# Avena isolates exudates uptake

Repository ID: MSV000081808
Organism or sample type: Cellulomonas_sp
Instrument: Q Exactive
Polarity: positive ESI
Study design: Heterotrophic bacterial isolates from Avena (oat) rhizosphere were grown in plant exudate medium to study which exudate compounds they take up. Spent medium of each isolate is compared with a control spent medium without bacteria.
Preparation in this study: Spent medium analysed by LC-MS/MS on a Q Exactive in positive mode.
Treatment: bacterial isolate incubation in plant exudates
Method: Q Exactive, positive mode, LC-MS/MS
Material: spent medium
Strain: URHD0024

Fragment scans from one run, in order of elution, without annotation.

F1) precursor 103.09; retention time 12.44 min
57.0346	5.7%
58.0662	5.7%
86.0609	100.0%

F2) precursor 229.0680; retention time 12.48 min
83.0864	3.0%
88.0766	2.1%
90.0573	1.7%
111.0449	1.9%
212.8752	2.3%
229.0686	100.0%

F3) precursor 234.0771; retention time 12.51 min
112.0739	24.5%
144.9935	96.4%
234.0776	100.0%

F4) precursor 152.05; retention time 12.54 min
50.0466	1.4%
58.0663	13.4%
59.0740	17.3%
96.0011	1.7%
134.0607	2.5%
152.0478	100.0%

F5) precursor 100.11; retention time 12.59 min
55.0553	28.2%
56.9658	13.9%
59.0615	100.0%
71.9529	5.2%
83.0865	67.8%
100.1130	24.4%

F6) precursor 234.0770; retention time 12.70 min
112.0740	24.0%
118.0617	9.8%
144.9936	90.7%
234.0776	100.0%

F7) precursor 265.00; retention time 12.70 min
223.9774	38.2%
241.9884	100.0%
248.1142	18.2%
256.0038	33.3%

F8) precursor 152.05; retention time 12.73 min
58.0663	13.1%
59.0740	20.8%
90.9119	1.3%
126.0810	1.5%
134.0604	1.5%
152.0477	100.0%

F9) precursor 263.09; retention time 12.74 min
104.9930	37.2%
130.0504	100.0%
228.0877	7.6%
235.0933	6.7%
245.1129	13.0%
263.0881	11.7%

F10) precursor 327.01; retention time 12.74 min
98.9850	100.0%
174.9930	68.1%
251.0006	22.9%

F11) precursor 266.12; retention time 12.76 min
230.1030	12.2%
241.9886	14.0%
248.1136	100.0%
249.1171	4.2%

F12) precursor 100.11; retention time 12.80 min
55.0554	29.6%
56.9659	17.4%
59.0615	100.0%
71.9529	5.3%
83.0865	67.3%
100.1128	17.3%

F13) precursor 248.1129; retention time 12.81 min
55.9194	2.1%
86.0609	3.6%
87.0450	2.9%
97.0299	2.8%
98.0609	6.4%
104.0714	3.1%
116.0715	3.4%
132.0668	21.2%
140.9822	3.4%
161.0951	3.4%
182.0815	4.9%
230.1023	26.1%
248.1135	100.0%

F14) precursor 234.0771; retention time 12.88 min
112.0739	32.9%
135.9172	4.8%
144.9935	90.2%
163.1299	4.4%
165.9577	4.9%
234.0777	100.0%

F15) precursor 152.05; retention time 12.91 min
58.0663	14.0%
59.0740	17.0%
78.9975	1.4%
134.0600	1.9%
152.0478	100.0%

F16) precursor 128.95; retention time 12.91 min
55.0553	8.1%
62.9826	20.1%
86.0974	5.4%
128.9540	100.0%

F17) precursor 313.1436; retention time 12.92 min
91.0551	100.0%
149.0239	53.5%
288.7132	4.6%

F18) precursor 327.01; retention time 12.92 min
98.9850	100.0%
174.9925	40.1%
251.0003	20.9%

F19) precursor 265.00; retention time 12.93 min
223.9779	12.8%
230.1031	14.6%
241.9882	27.9%
248.1136	100.0%
256.0037	7.0%

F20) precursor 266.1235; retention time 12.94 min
182.0821	5.2%
230.1029	13.8%
248.1135	100.0%
249.1161	6.7%
266.1241	24.1%

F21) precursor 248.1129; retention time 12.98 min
86.0612	3.2%
87.0446	3.7%
98.0605	5.3%
104.0712	3.3%
104.9934	4.7%
116.0712	3.6%
161.0968	3.5%
182.0820	11.7%
194.0822	3.4%
212.0948	2.8%
230.1026	26.7%
248.1137	100.0%

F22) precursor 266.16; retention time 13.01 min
230.1034	15.0%
248.1139	100.0%
249.1168	6.1%
266.1606	81.7%

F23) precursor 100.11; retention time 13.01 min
55.0554	31.4%
56.9659	12.7%
59.0615	100.0%
71.9530	9.0%
83.0865	63.6%
100.1130	19.7%

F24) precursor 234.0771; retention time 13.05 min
53.9791	3.6%
65.9503	3.8%
87.1016	4.1%
100.0410	5.2%
112.0740	23.4%
128.9547	4.5%
135.0805	4.6%
144.9935	69.5%
193.1312	5.0%
206.1248	4.5%
212.8797	4.8%
234.0773	100.0%

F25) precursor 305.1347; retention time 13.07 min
186.0768	100.0%
211.1085	16.4%
219.1747	13.6%
269.1142	30.7%
305.1352	87.5%

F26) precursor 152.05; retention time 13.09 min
58.0663	12.9%
59.0742	19.6%
99.0048	1.4%
125.0595	1.4%
136.0598	1.4%
152.0479	100.0%

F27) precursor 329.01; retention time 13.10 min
98.9850	100.0%
174.9932	24.5%
176.9898	11.3%
250.9999	4.0%
252.9974	12.0%

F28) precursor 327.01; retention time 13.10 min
98.9850	100.0%
174.9927	62.7%
208.0585	24.1%
225.0851	6.3%
251.0006	23.9%
303.1488	4.2%
309.1069	59.0%
310.1103	4.2%

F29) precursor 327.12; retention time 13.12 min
98.9850	59.1%
174.9927	33.3%
208.0583	9.8%
225.0849	8.0%
251.0014	13.1%
309.1066	35.4%
327.1166	100.0%

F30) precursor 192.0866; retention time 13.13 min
88.0403	4.9%
132.0661	100.0%
146.0819	39.7%
156.0658	6.1%
174.0767	19.4%
192.0872	91.8%
